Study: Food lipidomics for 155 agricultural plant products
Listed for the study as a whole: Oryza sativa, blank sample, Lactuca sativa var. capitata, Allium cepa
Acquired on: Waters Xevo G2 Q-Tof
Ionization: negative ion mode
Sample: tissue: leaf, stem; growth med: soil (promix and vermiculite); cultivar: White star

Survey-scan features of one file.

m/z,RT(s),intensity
843.4730,176,3.4e2
841.4938,177,5.8e2
868.5093,177,2.8e2
122.0339,177,2.0e2
823.4688,177,7.2e2
949.4891,177,5.2e2
261.8926,177,4.2e2
997.5647,177,3.3e2
787.4938,177,6.2e2
788.5028,177,6.0e2
888.4923,177,5.1e2
998.5698,177,4.9e2
791.5196,177,4.7e2
160.8437,177,3.8e2
790.5113,178,3.9e2
840.5444,178,3.4e2
255.8172,178,2.8e2
199.8061,178,5.7e2
297.8678,178,3.4e2
177.9014,178,2.3e2
903.4973,178,2.3e2
671.4529,178,6.8e2
605.3986,178,3.5e2
662.4424,179,5.3e2
837.5150,179,4.8e2
950.4952,179,3.7e2
859.5525,179,3.0e2
826.4802,179,3.6e2
410.1780,179,2.5e2
757.4639,179,5.7e2
263.8906,179,3.4e2
761.4870,179,2.2e2
695.4687,180,5.9e2
693.4505,180,4.2e2
159.9757,180,2.2e2
836.5346,180,7.9e2
195.8132,180,7.0e2
144.8792,180,2.7e2
858.5415,180,4.1e2
670.4567,180,3.8e2
605.4188,180,3.1e2
101.9352,180,2.6e2
694.4669,181,2.1e2
825.4812,181,2.1e2
691.4440,181,7.8e2
669.4396,181,7.1e2
834.5068,181,4.3e2
318.7161,182,2.3e2
832.5216,182,2.2e2
357.8796,182,2.0e2
847.5088,182,4.1e2
869.4595,182,2.8e2
136.0517,182,2.5e2
320.7147,182,4.1e2
759.4839,182,3.2e2
696.4690,182,1.9e2
691.4224,183,4.2e2
322.7166,183,3.9e2
197.8059,183,8.2e2
823.4727,183,5.3e2
835.4631,183,2.6e2
123.0591,183,2.1e2
693.4499,184,4.2e2
124.0534,184,3.6e2
761.4609,184,4.2e2
670.4567,184,1.9e2
843.5548,184,6.8e2
671.4665,184,4.8e2
144.8832,184,2.7e2
195.8118,184,7.9e2
503.3392,184,5.2e2
696.4549,184,3.2e2
221.8413,185,6.0e2
144.9212,185,3.6e2
824.5376,185,2.6e2
694.4538,185,2.6e2
318.7151,185,2.4e2
320.7173,185,7.1e2
182.8362,185,1.9e2
219.8431,186,8.0e2
810.5269,186,4.6e2
859.5482,186,8.0e2
695.4670,186,4.0e2
962.5988,186,3.3e2
221.8447,186,6.0e2
144.9268,186,2.4e2
827.4963,187,4.4e2
790.5068,187,2.4e2
878.5545,187,2.1e2
124.0480,187,2.0e2
817.5376,187,2.1e2
887.4839,188,3.3e2
586.3824,188,2.4e2
134.0381,188,2.1e2
669.4487,188,5.6e2
825.4792,188,4.2e2
162.8377,188,2.8e2
259.8174,188,2.3e2
144.8786,188,3.4e2
199.8023,189,4.1e2
